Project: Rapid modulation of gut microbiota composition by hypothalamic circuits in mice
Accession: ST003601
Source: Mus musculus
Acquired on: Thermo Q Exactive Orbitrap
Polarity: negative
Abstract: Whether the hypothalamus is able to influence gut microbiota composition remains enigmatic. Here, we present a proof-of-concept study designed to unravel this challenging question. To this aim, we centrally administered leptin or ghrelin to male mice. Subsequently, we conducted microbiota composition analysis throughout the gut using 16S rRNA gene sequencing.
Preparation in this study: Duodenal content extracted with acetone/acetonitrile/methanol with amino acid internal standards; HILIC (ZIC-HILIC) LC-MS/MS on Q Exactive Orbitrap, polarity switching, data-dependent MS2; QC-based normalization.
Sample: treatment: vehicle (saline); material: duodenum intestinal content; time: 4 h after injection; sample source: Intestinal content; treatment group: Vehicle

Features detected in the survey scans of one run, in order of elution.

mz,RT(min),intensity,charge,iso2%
248.114,8.48,5.3e5,-,-
188.094,8.48,3.8e5,-,-
144.104,8.48,3.6e5,-,-
412.220,8.48,1.9e5,-,-
397.220,8.48,1.4e5,-,-
91.015,8.48,7.8e4,-,-
140.011,8.48,4.5e4,-,-
348.178,8.48,4.1e4,-,-
296.608,8.48,4.0e4,-,-
302.172,8.48,2.5e4,-,-
184.075,8.53,7.5e5,-,-
68.996,8.53,4.8e5,-,-
238.130,8.53,4.3e5,-,-
427.256,8.53,2.9e5,1,-
186.073,8.53,2.6e5,-,-
195.101,8.53,1.9e5,-,-
449.204,8.53,1.6e5,-,-
230.999,8.53,1.3e5,-,-
247.112,8.53,8.8e4,-,-
131.073,8.53,5.8e4,-,-
91.037,8.53,2.7e4,-,-
295.609,8.59,8.1e5,2,-
371.230,8.59,3.7e5,1,-
211.094,8.59,3.2e5,-,-
137.106,8.59,2.8e5,-,-
182.983,8.59,1.7e5,-,-
276.017,8.59,1.4e5,-,-
228.983,8.59,9.9e4,-,-
826.561,8.59,8.9e4,-,-
255.072,8.59,8.6e4,-,-
196.055,8.59,7.0e4,-,-
128.961,8.59,6.6e4,-,-
138.021,8.59,5.9e4,-,-
695.327,8.59,5.9e4,-,-
288.145,8.59,5.3e4,-,-
210.070,8.59,3.5e4,-,-
295.228,8.59,3.3e4,-,-
327.095,8.59,2.7e4,-,-
220.083,8.64,4.9e5,-,-
119.036,8.64,4.4e5,-,-
468.282,8.64,3.3e5,-,-
286.177,8.64,3.2e5,-,-
296.617,8.64,3.0e5,2,-
101.025,8.64,2.4e5,-,-
592.226,8.64,1.9e5,-,-
227.141,8.64,1.8e5,-,-
182.997,8.64,1.6e5,-,-
415.256,8.64,1.3e5,-,-
237.025,8.64,1.3e5,-,-
486.293,8.64,1.3e5,-,-
182.981,8.64,1.2e5,-,-
229.006,8.64,1.0e5,-,-
383.230,8.64,8.8e4,-,-
500.309,8.64,8.6e4,-,-
146.940,8.64,8.0e4,-,-
92.011,8.64,7.3e4,-,-
527.319,8.64,5.9e4,-,-
234.062,8.64,5.3e4,-,-
118.006,8.64,5.2e4,-,-
138.032,8.64,4.5e4,-,-
109.042,8.64,4.5e4,-,-
165.031,8.64,4.2e4,-,-
141.032,8.64,4.0e4,-,-
135.052,8.64,2.9e4,-,-
71.014,8.69,3.3e5,-,-
190.929,8.69,2.4e5,-,-
318.149,8.69,2.0e5,-,-
442.267,8.69,1.6e5,-,-
391.199,8.69,1.5e5,-,-
443.251,8.69,1.4e5,-,-
513.304,8.69,1.3e5,-,-
90.990,8.69,7.8e4,-,-
91.017,8.69,6.8e4,-,-
91.019,8.69,6.5e4,-,-
90.988,8.69,5.6e4,-,-
183.005,8.69,5.1e4,-,-
122.026,8.69,4.3e4,-,-
158.058,8.69,3.5e4,-,-
122.001,8.69,2.8e4,-,-
235.073,8.75,6.9e5,-,-
82.972,8.75,4.6e5,-,-
401.241,8.75,4.0e5,1,-
316.188,8.75,3.6e5,-,-
117.057,8.75,5.1e4,-,-
733.552,8.80,5.9e5,-,-
366.180,8.80,2.7e5,-,-
343.199,8.80,2.6e5,-,-
687.539,8.80,2.5e5,-,-
379.175,8.80,1.9e5,-,-
124.016,8.80,1.7e5,-,-
229.156,8.80,1.2e5,-,-
298.177,8.80,4.7e4,-,-
588.331,8.86,8.1e5,1,-
437.217,8.86,4.4e5,1,31
393.191,8.86,2.5e5,-,-
233.097,8.86,2.3e5,-,-
348.160,8.86,2.1e5,-,-
358.198,8.86,1.7e5,-,-
384.137,8.86,1.7e5,-,-
244.119,8.86,1.4e5,-,-
435.225,8.86,1.3e5,-,-
472.277,8.86,1.1e5,-,-
395.188,8.86,8.6e4,-,-
433.213,8.86,7.3e4,-,-
413.241,8.86,7.1e4,-,-
159.067,8.86,5.4e4,-,-
124.956,8.86,5.3e4,-,-
222.027,8.86,4.6e4,-,-
478.244,8.86,4.5e4,-,-
132.975,8.86,4.4e4,-,-
84.991,8.86,3.7e4,-,-
283.078,8.91,8.4e5,-,-
578.302,8.91,7.2e5,1,-
174.047,8.91,4.0e5,-,-
211.002,8.91,2.9e5,-,-
425.163,8.91,2.8e5,-,-
423.202,8.91,2.7e5,-,-
176.044,8.91,2.3e5,-,-
414.236,8.91,2.3e5,-,-
389.186,8.91,2.2e5,-,-
602.302,8.91,1.7e5,-,-
245.007,8.91,1.7e5,-,-
191.021,8.91,1.6e5,-,-
194.013,8.91,1.4e5,-,-
150.999,8.91,1.4e5,-,-
425.199,8.91,1.2e5,-,-
82.954,8.91,1.2e5,-,-
508.254,8.91,8.7e4,-,-
247.004,8.91,7.9e4,-,-
469.189,8.91,6.8e4,-,-
182.977,8.91,6.7e4,-,-
111.010,8.91,6.5e4,-,-
340.110,8.91,6.2e4,-,-
516.303,8.91,5.8e4,-,-
298.107,8.91,5.8e4,-,-
126.021,8.91,4.2e4,-,-
270.039,8.91,4.2e4,-,-
387.225,8.97,2.1e5,-,-
80.978,8.97,1.4e5,-,-
465.235,8.97,6.3e4,-,-
139.005,8.97,4.6e4,-,-
112.989,8.97,4.3e4,-,-
166.016,8.97,3.8e4,-,-
90.981,9.02,2.7e5,-,-
91.029,9.02,1.8e5,-,-
89.970,9.08,7.1e5,-,-
467.227,9.08,4.9e5,-,-
514.284,9.08,4.4e5,1,-
248.114,9.08,4.2e5,-,-
267.111,9.08,3.7e5,-,-
431.251,9.08,2.8e5,-,-
469.225,9.08,1.1e5,-,-
286.088,9.08,1.0e5,-,-
394.175,9.08,8.9e4,-,-
400.165,9.08,8.3e4,-,-
301.096,9.13,5.2e5,-,-
284.091,9.13,4.5e5,-,-
180.035,9.13,4.3e5,-,-
217.120,9.13,4.2e5,-,-
228.011,9.13,3.8e5,1,41
80.977,9.13,3.0e5,-,-
288.975,9.13,2.9e5,-,-
421.210,9.13,2.4e5,-,-
123.950,9.13,2.3e5,-,-
208.986,9.13,1.9e5,-,-
457.186,9.13,1.8e5,-,-
411.148,9.13,1.7e5,-,-
134.896,9.13,1.6e5,-,-
429.236,9.13,1.4e5,-,-
512.268,9.13,1.0e5,-,-
177.035,9.13,1.0e5,-,-
280.086,9.13,1.0e5,-,-
116.073,9.13,9.1e4,-,-
201.018,9.13,5.5e4,-,-
112.042,9.13,5.3e4,-,-
152.031,9.13,3.7e4,-,-
219.046,9.18,8.7e5,-,-
186.018,9.18,8.0e5,1,-
154.059,9.18,7.5e5,-,-
125.948,9.18,7.3e5,-,-
275.054,9.18,6.5e5,-,-
74.940,9.18,6.4e5,-,-
248.979,9.18,6.2e5,-,-
185.023,9.18,4.4e5,-,-
308.138,9.18,4.2e5,-,-
272.161,9.18,3.8e5,-,-
91.967,9.18,3.1e5,-,-
143.000,9.18,2.5e5,-,-
277.051,9.18,2.2e5,-,-
200.956,9.18,2.1e5,-,-
132.956,9.18,1.7e5,-,-
435.067,9.18,1.6e5,-,-
185.094,9.18,1.5e5,-,-
145.015,9.18,1.4e5,-,-
407.207,9.18,1.3e5,-,-
310.135,9.18,1.2e5,-,-
190.019,9.18,8.5e4,-,-
196.041,9.18,8.3e4,-,-
84.977,9.18,7.6e4,-,-
261.025,9.18,7.3e4,-,-
501.212,9.18,6.4e4,-,-
419.197,9.18,6.0e4,-,-
190.042,9.24,6.2e5,-,-
108.921,9.24,4.9e5,-,-
462.989,9.24,4.9e5,-,-
80.978,9.24,4.4e5,-,-
232.047,9.24,3.5e5,-,-
192.039,9.24,2.7e5,-,-
94.926,9.24,2.4e5,-,-
92.929,9.24,2.2e5,-,-
153.870,9.24,1.4e5,-,-
80.956,9.24,9.1e4,-,-
221.903,9.29,7.6e5,-,-
162.835,9.29,3.0e5,-,-
207.837,9.29,2.3e5,-,-
168.982,9.29,1.9e5,-,-
500.272,9.29,1.9e5,-,-
205.840,9.29,1.8e5,-,-
125.874,9.29,1.4e5,-,-
455.173,9.29,1.2e5,-,-
494.238,9.29,1.1e5,-,-
202.953,9.29,1.0e5,-,-
91.991,9.29,9.8e4,-,-
177.914,9.29,8.2e4,-,-
428.251,9.29,8.1e4,-,-
209.834,9.29,7.8e4,-,-
464.228,9.29,7.4e4,-,-
138.861,9.29,6.7e4,-,-
160.898,9.29,6.6e4,-,-
175.022,9.29,4.9e4,-,-
457.170,9.29,4.6e4,-,-
161.844,9.34,8.2e5,-,-
201.803,9.34,6.7e5,-,-
134.866,9.34,5.9e5,-,-
194.989,9.34,4.2e5,-,-
133.010,9.34,3.4e5,-,-
91.027,9.34,2.8e5,-,-
223.901,9.34,2.4e5,-,-
169.052,9.34,2.4e5,-,-
113.026,9.34,2.0e5,-,-
458.262,9.34,1.5e5,-,-
257.879,9.34,1.2e5,-,-
96.971,9.34,9.6e4,-,-
298.024,9.34,8.6e4,-,-
119.025,9.34,7.4e4,-,-
121.006,9.34,6.3e4,-,-
222.903,9.34,6.3e4,-,-
85.030,9.34,5.8e4,-,-
530.282,9.34,3.9e4,-,-
316.188,9.40,3.5e5,-,-
218.067,9.40,3.3e5,-,-
209.061,9.40,2.5e5,-,-
352.165,9.40,2.4e5,-,-
83.026,9.40,1.8e5,-,-
314.172,9.40,1.4e5,-,-
180.901,9.40,9.4e4,-,-
370.122,9.40,9.0e4,-,-
183.005,9.40,7.1e4,-,-
415.219,9.40,5.9e4,-,-
193.816,9.45,3.6e5,-,-
160.838,9.45,2.9e5,-,-
219.846,9.45,2.7e5,-,-
256.822,9.45,2.6e5,-,-
253.827,9.45,2.5e5,-,-
255.072,9.45,2.4e5,-,-
223.086,9.45,2.4e5,-,-
258.819,9.45,2.0e5,-,-
417.236,9.45,1.7e5,-,-
453.212,9.45,1.4e5,-,-
135.972,9.45,1.3e5,-,-
200.806,9.45,9.5e4,-,-
160.853,9.45,7.7e4,-,-
225.083,9.45,7.3e4,-,-
191.057,9.45,5.3e4,-,-
68.996,9.51,4.6e5,-,-
289.069,9.51,3.6e5,-,-
302.055,9.51,3.6e5,-,-
136.864,9.51,2.6e5,-,-
191.856,9.51,2.6e5,-,-
373.209,9.51,2.4e5,-,-
299.098,9.51,2.1e5,-,-
257.070,9.51,1.8e5,-,-
459.246,9.51,1.7e5,-,-
258.109,9.51,1.7e5,-,-
194.104,9.51,1.5e5,-,-
488.272,9.51,1.4e5,-,-
184.994,9.51,1.1e5,-,-
125.037,9.51,8.6e4,-,-
355.200,9.51,8.4e4,-,-
802.563,9.51,7.4e4,-,-
144.993,9.51,7.0e4,-,-
411.183,9.51,6.1e4,-,-
309.047,9.51,4.8e4,-,-
328.994,9.56,8.1e5,1,-
146.083,9.56,7.2e5,-,-
82.955,9.56,5.8e5,-,-
237.038,9.56,5.3e5,-,-
293.114,9.56,4.7e5,-,-
129.021,9.56,2.6e5,-,-
409.186,9.56,1.6e5,-,-
291.066,9.56,1.2e5,-,-
103.041,9.56,1.2e5,-,-
130.931,9.56,1.1e5,-,-
245.947,9.56,9.8e4,-,-
238.021,9.56,9.7e4,-,-
72.993,9.56,8.9e4,-,-
134.001,9.56,7.9e4,-,-
445.230,9.56,7.4e4,-,-
133.057,9.56,7.2e4,-,-
118.905,9.56,6.2e4,-,-
333.001,9.56,6.2e4,-,-
166.016,9.56,3.4e4,-,-
128.934,9.61,7.5e5,-,-
71.014,9.61,6.2e5,-,-
210.932,9.61,5.9e5,-,-
130.959,9.61,4.3e5,-,-
172.959,9.61,4.3e5,-,-
245.114,9.61,3.2e5,-,-
235.954,9.61,2.7e5,-,-
248.922,9.61,2.6e5,-,-
122.087,9.61,2.5e5,-,-
338.149,9.61,2.1e5,-,-
170.872,9.61,1.6e5,-,-
209.935,9.61,1.5e5,-,-
444.246,9.61,1.3e5,-,-
99.010,9.61,1.3e5,-,-
102.958,9.61,1.2e5,-,-
414.236,9.61,1.1e5,-,-
385.209,9.61,1.1e5,-,-
172.869,9.61,1.1e5,-,-
262.002,9.61,9.4e4,-,-
336.157,9.61,9.1e4,-,-
340.146,9.61,8.4e4,-,-
157.977,9.61,8.3e4,-,-
450.212,9.61,8.1e4,-,-
480.222,9.61,7.4e4,-,-
84.010,9.61,7.2e4,-,-
112.989,9.61,7.1e4,-,-
303.176,9.61,7.0e4,-,-
361.155,9.61,6.7e4,-,-
106.024,9.61,6.5e4,-,-
250.057,9.61,5.7e4,-,-
82.947,9.61,5.6e4,-,-
529.298,9.61,5.6e4,-,-
141.032,9.61,5.5e4,-,-
177.035,9.61,5.1e4,-,-
255.029,9.61,4.3e4,-,-
152.987,9.61,3.9e4,-,-
84.991,9.61,3.6e4,-,-
231.135,9.67,5.5e5,-,-
559.310,9.67,4.1e5,-,-
133.020,9.67,2.7e5,-,-
439.197,9.67,2.0e5,-,-
132.956,9.67,1.5e5,-,-
136.034,9.67,1.1e5,-,-
63.993,9.67,6.6e4,-,-
159.067,9.67,6.5e4,-,-
516.267,9.67,5.9e4,-,-
178.978,9.67,5.8e4,-,-
126.021,9.67,5.8e4,-,-
162.984,9.67,5.6e4,-,-
141.987,9.67,5.6e4,-,-
84.944,9.67,4.4e4,-,-
183.056,9.67,3.6e4,-,-
258.146,9.72,8.6e5,-,-
343.199,9.72,5.1e5,-,-
254.015,9.72,3.9e5,-,-
90.981,9.72,3.4e5,-,-
379.176,9.72,3.0e5,1,37
357.214,9.72,1.6e5,-,-
294.123,9.72,1.5e5,-,-
162.849,9.72,1.4e5,-,-
94.012,9.72,4.3e4,-,-
545.293,9.77,8.8e5,-,-
278.114,9.77,7.2e5,-,-
86.000,9.77,5.2e5,-,-
256.822,9.77,4.8e5,-,-
253.827,9.77,4.4e5,-,-
193.816,9.77,4.3e5,-,-
219.846,9.77,4.1e5,-,-
190.929,9.77,3.7e5,-,-
253.096,9.77,3.3e5,-,-
287.080,9.77,3.3e5,-,-
332.183,9.77,2.2e5,-,-
368.160,9.77,2.2e5,-,-
159.880,9.77,2.1e5,-,-
66.010,9.77,1.8e5,-,-
205.840,9.77,1.6e5,-,-
435.192,9.77,1.6e5,-,-
146.940,9.77,1.2e5,-,-
277.119,9.77,9.4e4,-,-
280.115,9.77,9.3e4,-,-
229.006,9.77,9.2e4,-,-
227.937,9.77,8.1e4,-,-
122.026,9.77,6.2e4,-,-
314.100,9.77,6.1e4,-,-
116.908,9.77,5.7e4,-,-
94.005,9.77,5.6e4,-,-
485.273,9.77,4.3e4,-,-
182.924,9.77,4.2e4,-,-
